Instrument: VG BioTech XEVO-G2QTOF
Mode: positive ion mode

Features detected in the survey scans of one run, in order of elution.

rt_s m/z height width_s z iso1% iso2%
273 211.166 4.9e2 1 - - -
273 163.041 4.4e2 2 - - -
274 192.142 4.2e2 1 - - -
274 301.062 3.8e2 1 - - -
274 777.258 4.5e2 1 1 41 -
274 678.241 5.2e2 2 - - -
274 465.123 4.7e2 1 - - -
275 535.111 9.8e2 2 1 27 -
275 678.252 5.8e2 1 - - -
275 301.073 5.1e2 2 - - -
275 253.144 3.5e2 2 - - -
275 130.966 4.8e2 4 - - -
275 159.065 3.9e2 1 - - -
275 650.230 7.8e2 3 - - -
275 579.189 4.7e2 3 - - -
275 651.219 4.1e2 1 - - -
275 449.104 9.4e2 1 - - -
275 727.188 4.1e2 3 - - -
275 834.274 9.8e2 2 - - -
275 678.236 6.7e2 2 - - -
275 465.122 3.4e2 1 - - -
276 649.221 5.4e2 1 - - -
276 706.213 5.2e2 1 - - -
276 707.228 5.3e2 1 - - -
276 191.146 4.9e2 1 - - -
276 449.109 8.4e2 2 - - -
276 159.064 3.9e2 1 - - -
276 706.235 1.0e3 3 - - -
276 535.096 3.7e2 2 - - -
276 649.214 3.7e2 1 - - -
277 608.301 4.2e2 1 1 41 -
277 163.039 6.6e2 5 - - -
277 650.225 5.3e2 1 - - -
277 186.956 4.3e2 3 - - -
277 834.292 5.8e2 2 - - -
278 705.249 3.7e2 1 - - -
278 650.214 7.6e2 1 - - -
279 777.259 6.4e2 1 1 68 21
279 112.017 4.7e2 2 - - -
279 191.146 5.8e2 1 - - -
279 777.247 7.9e2 2 - - -
279 169.976 3.5e2 2 - - -
280 651.217 8.0e2 1 1 40 -
280 182.984 3.8e2 1 - - -
280 463.125 5.6e2 1 - - -
280 509.181 9.2e2 2 - - -
280 604.256 5.6e2 2 - - -
280 186.956 3.8e2 3 - - -
280 450.119 5.9e2 1 - - -
280 110.019 6.2e2 3 - - -
280 509.174 5.9e2 1 - - -
280 777.274 4.7e2 1 - - -
281 169.978 3.9e2 3 - - -
281 664.208 4.7e2 3 - - -
281 634.214 8.5e2 2 - - -
281 171.994 4.0e2 2 - - -
282 662.245 4.3e2 2 1 59 -
282 606.276 3.7e2 2 - - -
283 163.041 4.5e2 2 - - -
283 625.165 3.6e2 2 - - -
283 644.175 3.4e2 1 - - -
283 545.192 6.4e2 2 - - -
283 834.274 4.1e2 3 - - -
283 565.213 4.5e2 1 - - -
283 643.169 9.3e2 3 - - -
283 209.150 3.5e2 1 - - -
283 527.197 5.6e2 1 1 42 37
283 545.213 5.9e2 3 1 28 -
284 643.181 9.1e2 2 - - -
284 632.207 7.6e2 1 - - -
284 545.204 7.9e2 3 1 21 -
284 169.976 3.9e2 2 - - -
284 631.208 8.4e2 2 - - -
284 191.144 4.9e2 1 - - -
284 449.120 5.6e2 1 - - -
284 457.206 5.3e2 2 1 28 -
284 509.188 6.7e2 2 - - -
284 449.103 6.5e2 1 - - -
284 593.177 3.7e2 1 - - -
284 632.229 9.2e2 2 1 29 -
284 191.141 7.0e2 1 - - -
284 644.180 3.3e2 1 - - -
285 209.158 3.4e2 1 - - -
285 1006.897 4.2e2 1 - - -
285 565.210 9.9e2 2 - - -
285 633.218 5.5e2 2 - - -
285 163.038 5.4e2 4 - - -
285 439.195 4.2e2 1 - - -
285 620.263 4.8e2 2 - - -
286 1006.646 3.3e2 1 - - -
286 634.229 6.6e2 2 - - -
286 631.208 8.0e2 1 - - -
286 820.283 7.0e2 1 - - -
286 449.113 5.6e2 1 - - -
286 128.950 3.8e2 5 - - -
286 163.043 4.2e2 2 - - -
286 706.245 4.0e2 1 - - -
287 820.259 3.9e2 1 - - -
287 777.246 3.8e2 0 - - -
287 112.019 3.6e2 1 - - -
287 820.278 7.6e2 2 - - -
287 705.214 4.7e2 1 - - -
287 620.250 4.6e2 1 - - -
288 433.111 5.6e2 1 1 44 -
288 761.255 3.8e2 1 1 56 -
288 634.234 7.1e2 1 1 52 20
288 169.975 4.9e2 1 - - -
288 433.099 3.5e2 1 - - -
288 761.266 7.9e2 2 - - -
288 661.248 4.8e2 1 - - -
288 777.250 3.5e2 1 - - -
288 651.200 7.5e2 1 - - -
289 762.266 3.5e2 1 - - -
289 433.107 3.5e2 1 - - -
289 604.242 3.3e2 2 - - -
289 110.020 5.8e2 3 - - -
289 661.236 4.8e2 1 - - -
289 690.201 6.9e2 1 - - -
289 509.181 5.9e2 2 - - -
289 528.203 3.5e2 2 - - -
289 819.286 6.0e2 1 - - -
289 692.231 3.5e2 0 - - -
290 819.271 4.3e2 2 - - -
290 663.266 4.6e2 1 - - -
290 625.168 4.4e2 2 - - -
290 661.251 3.7e2 1 - - -
290 691.217 5.4e2 2 1 54 24
290 565.208 4.4e2 3 - - -
290 449.118 3.4e2 1 - - -
290 690.242 7.4e2 2 1 67 -
290 835.300 6.5e2 1 - - -
290 449.109 6.1e2 2 - - -
291 835.255 4.3e2 1 - - -
291 818.281 4.9e2 1 - - -
291 125.095 3.9e2 1 - - -
291 509.177 3.9e2 1 1 29 -
291 562.412 8.1e2 2 1 29 -
291 527.201 3.8e2 1 - - -
291 186.957 3.7e2 4 - - -
291 818.264 4.6e2 1 - - -
291 569.253 3.4e2 2 - - -
291 835.286 7.9e2 1 - - -
291 691.228 4.0e2 1 - - -
291 207.158 5.1e2 3 - - -
291 834.305 4.2e2 1 - - -
292 777.237 4.9e2 1 - - -
292 818.282 4.5e2 1 - - -
292 449.107 4.4e2 1 - - -
292 690.233 4.3e2 1 - - -
293 651.209 7.0e2 2 - - -
293 630.201 6.8e2 3 - - -
293 553.257 5.8e2 1 - - -
293 630.211 7.8e2 2 - - -
293 651.227 7.3e2 2 - - -
293 835.292 3.4e2 1 - - -
293 553.250 7.8e2 1 - - -
294 501.210 5.0e2 1 - - -
294 169.980 3.5e2 2 - - -
294 130.969 4.2e2 1 - - -
294 483.196 7.1e2 1 - - -
294 778.240 6.2e2 1 - - -
294 501.215 5.4e2 1 - - -
294 483.202 7.7e2 1 - - -
294 609.149 5.1e2 1 1 61 -
295 163.042 4.8e2 1 - - -
295 169.974 3.4e2 5 - - -
295 439.197 8.2e2 3 - - -
295 483.210 5.2e2 1 1 30 -
295 777.228 3.9e2 1 - - -
295 511.203 8.0e2 1 - - -
295 457.213 7.3e2 2 1 28 -
295 527.194 5.3e2 1 - - -
296 581.208 5.2e2 1 - - -
296 553.248 3.5e2 1 - - -
296 618.240 7.6e2 1 1 41 -
296 611.177 4.1e2 1 - - -
296 209.154 3.6e2 3 - - -
296 609.173 7.0e2 1 - - -
296 439.192 5.5e2 1 - - -
296 449.110 5.2e2 6 - - -
296 457.199 5.1e2 1 - - -
296 112.018 4.1e2 2 - - -
296 609.155 6.5e2 1 - - -
296 581.197 5.5e2 3 - - -
297 618.225 4.2e2 1 - - -
297 834.262 4.5e2 1 - - -
297 191.139 5.4e2 1 - - -
297 835.291 3.3e2 1 1 59 -
298 835.263 5.0e2 3 - - -
298 128.949 4.0e2 1 - - -
298 186.956 3.9e2 3 - - -
298 621.255 7.7e2 2 - - -
298 163.039 5.3e2 2 - - -
298 678.253 4.4e2 1 1 28 -
299 834.291 7.2e2 1 - - -
299 449.114 3.4e2 1 - - -
299 163.036 5.1e2 1 - - -
300 609.172 6.2e2 1 - - -
300 163.039 5.1e2 2 - - -
300 449.103 4.1e2 3 - - -
300 627.172 9.6e2 1 - - -
300 777.266 4.0e2 1 - - -
301 169.978 3.5e2 5 - - -
301 625.182 7.2e2 1 - - -
301 510.165 6.0e2 1 - - -
301 533.191 4.2e2 1 - - -
301 628.180 3.8e2 2 - - -
302 627.182 9.6e2 2 - - -
302 610.163 5.8e2 1 - - -
302 171.151 3.6e2 3 - - -
302 492.178 4.0e2 0 - - -
302 581.198 3.6e2 1 1 40 -
302 546.196 5.3e2 1 - - -
302 546.217 4.6e2 1 - - -
302 1251.311 4.2e2 1 - - -
302 586.244 3.3e2 1 - - -
302 666.182 4.0e2 1 - - -
302 1249.363 4.1e2 1 - - -
303 659.370 3.4e2 1 - - -
303 491.181 1.0e3 1 - - -
303 581.208 4.1e2 2 - - -
303 511.191 5.5e2 1 1 41 -
303 1170.346 6.1e2 1 1 60 -
303 163.036 5.2e2 1 - - -
303 648.170 4.0e2 0 - - -
303 648.211 3.3e2 1 - - -
303 191.139 3.7e2 1 - - -
303 589.139 8.8e2 2 - - -
303 1152.336 7.7e2 1 - - -
303 551.237 5.4e2 1 - - -
303 628.158 4.0e2 2 - - -
303 586.233 3.4e2 2 - - -
303 1170.351 9.4e2 1 1 51 23
303 1251.311 8.3e2 1 - - -
303 666.189 6.4e2 1 - - -
303 1153.362 4.4e2 1 - - -
303 481.185 6.5e2 2 - - -
303 547.203 6.3e2 2 - - -
303 763.142 4.4e2 3 - - -
304 546.198 8.2e2 1 - - -
304 586.254 3.3e2 2 - - -
304 1250.330 8.5e2 1 - - -
304 763.130 4.8e2 1 - - -
304 761.123 4.2e2 1 - - -
304 1250.375 3.4e2 1 - - -
304 1169.374 9.9e2 2 - - -
304 491.156 5.9e2 1 - - -
304 628.169 3.3e2 1 - - -
304 1251.331 5.8e2 1 - - -
304 648.183 5.5e2 0 - - -
304 666.198 5.9e2 1 - - -
304 163.041 4.1e2 3 - - -
304 666.181 5.6e2 2 1 25 -
304 1250.258 5.3e2 1 - - -
304 511.174 5.2e2 1 - - -
304 589.153 4.6e2 2 - - -
304 481.185 6.6e2 1 - - -
304 546.205 8.0e2 2 - - -
305 1170.338 6.0e2 1 - - -
305 209.152 4.1e2 1 - - -
305 1151.359 9.6e2 2 - - -
305 595.182 8.0e2 2 - - -
305 1251.311 6.6e2 1 - - -
305 158.958 4.1e2 3 - - -
305 569.240 4.0e2 0 - - -
305 610.144 6.0e2 2 - - -
305 1153.331 4.0e2 1 - - -
305 595.209 3.8e2 1 - - -
305 545.220 9.0e2 1 - - -
305 1249.288 8.6e2 1 - - -
305 547.199 7.1e2 1 - - -
305 498.220 5.3e2 2 - - -
305 158.964 3.5e2 1 - - -
305 1169.371 6.6e2 1 1 39 -
305 725.376 7.9e2 3 1 34 -
305 627.173 6.4e2 2 - - -
305 763.130 4.4e2 1 - - -
305 1133.347 3.5e2 1 - - -
306 511.195 9.3e2 1 - - -
306 763.145 3.6e2 2 - - -
306 596.194 4.4e2 1 - - -
306 634.240 4.4e2 1 - - -
306 191.137 7.1e2 1 - - -
306 498.203 3.6e2 1 - - -
306 595.162 3.3e2 1 - - -
306 1152.374 3.3e2 1 - - -
306 361.107 5.5e2 1 - - -
306 1133.331 1.0e3 1 - - -
306 539.203 6.2e2 1 1 33 -
306 663.122 4.5e2 1 - - -
306 243.103 3.8e2 2 - - -
306 615.198 3.9e2 3 - - -
306 1256.331 3.8e2 1 - - -
306 1256.378 8.9e2 1 - - -
306 539.211 8.5e2 1 - - -
306 550.212 5.5e2 1 - - -
306 610.163 3.5e2 2 - - -
306 515.226 3.5e2 2 - - -
306 1134.352 5.7e2 1 - - -
306 1257.357 5.4e2 2 - - -
306 509.123 3.5e2 1 - - -
306 1115.300 5.3e2 1 - - -
306 1018.387 4.5e2 1 - - -
307 1134.308 5.1e2 2 - - -
307 1152.340 3.6e2 2 - - -
307 545.213 6.9e2 1 - - -
307 635.225 3.7e2 1 - - -
307 1134.341 7.8e2 2 - - -
307 191.147 5.9e2 1 - - -
307 1121.371 4.7e2 1 - - -
307 463.184 5.7e2 1 - - -
307 1257.339 5.6e2 1 - - -
307 163.034 3.5e2 0 - - -
307 1257.387 6.2e2 3 - - -
307 463.161 5.4e2 1 1 37 -
307 545.189 4.0e2 1 - - -
307 650.187 5.7e2 1 1 23 -
307 643.175 3.7e2 2 1 55 -
307 634.236 6.5e2 1 - - -
307 1151.320 5.1e2 1 - - -
307 1258.370 4.8e2 1 - - -
307 362.099 8.6e2 1 - - -
307 1116.366 4.8e2 1 - - -
307 614.225 4.1e2 1 - - -
307 590.158 7.5e2 1 - - -
307 1256.401 7.2e2 1 - - -
307 528.205 7.0e2 1 - - -
307 554.240 3.8e2 2 - - -
308 550.192 5.0e2 1 - - -
308 1121.355 4.3e2 2 1 49 -
308 1019.333 7.3e2 1 - - -
308 512.188 6.7e2 3 - - -
308 1133.364 6.2e2 2 - - -
308 626.151 3.7e2 1 - - -
308 663.124 6.8e2 1 - - -
308 623.148 6.3e2 2 1 51 -
308 591.141 8.1e2 2 - - -
308 525.181 3.8e2 1 - - -
308 670.227 4.8e2 1 - - -
308 1089.353 4.4e2 1 - - -
308 512.177 3.7e2 1 - - -
308 595.181 3.4e2 1 - - -
309 550.208 8.9e2 2 - - -
309 1117.353 4.5e2 1 - - -
309 643.203 4.3e2 3 1 40 -
309 623.141 9.6e2 1 - - -
309 554.233 4.2e2 1 - - -
309 763.137 3.7e2 1 - - -
309 375.109 3.6e2 1 - - -
309 626.278 4.6e2 2 - - -
309 1035.379 3.4e2 1 - - -
309 581.222 6.4e2 2 - - -
309 591.128 6.2e2 1 - - -
309 1090.395 6.0e2 1 - - -
309 625.168 5.3e2 1 - - -
309 439.138 4.7e2 2 - - -
309 333.094 5.6e2 3 - - -
309 465.228 4.3e2 1 - - -
309 1117.319 8.3e2 2 - - -
309 663.113 9.5e2 2 1 32 -
309 591.153 6.5e2 1 - - -
309 582.206 3.4e2 1 - - -
310 609.164 9.4e2 1 - - -
310 623.149 6.7e2 1 - - -
310 379.106 3.4e2 1 - - -
310 1116.356 6.1e2 1 - - -
310 663.131 5.8e2 1 - - -
310 598.236 4.7e2 1 - - -
310 163.037 3.8e2 1 - - -
310 1019.355 8.5e2 0 - - -
310 1090.381 5.2e2 1 1 35 -
310 483.241 3.4e2 2 - - -
310 581.201 8.1e2 2 - - -
310 550.216 5.6e2 2 - - -
310 1090.361 4.0e2 3 - - -
311 624.164 3.7e2 1 - - -
311 158.961 5.9e2 4 - - -
311 1020.373 4.0e2 2 1 23 -
311 463.173 9.0e2 1 - - -
311 581.209 8.1e2 1 1 37 -
311 591.147 5.3e2 1 - - -
311 1115.356 6.2e2 1 - - -
311 537.215 6.7e2 2 - - -
311 550.208 4.9e2 1 - - -
311 633.226 8.6e2 1 1 20 -
311 512.203 4.0e2 1 - - -
311 725.364 3.6e2 1 - - -
311 590.150 6.5e2 2 - - -
311 1090.369 3.3e2 1 - - -
312 565.177 4.1e2 1 - - -
312 611.168 6.3e2 4 - - -
312 663.122 7.9e2 4 - - -
312 527.197 6.1e2 3 - - -
312 111.020 4.0e2 0 - - -
312 439.281 9.3e2 3 - - -
312 642.204 7.5e2 0 - - -
312 633.217 6.2e2 2 - - -
312 527.184 5.1e2 2 - - -
312 362.092 4.3e2 2 - - -
313 473.159 4.6e2 2 - - -
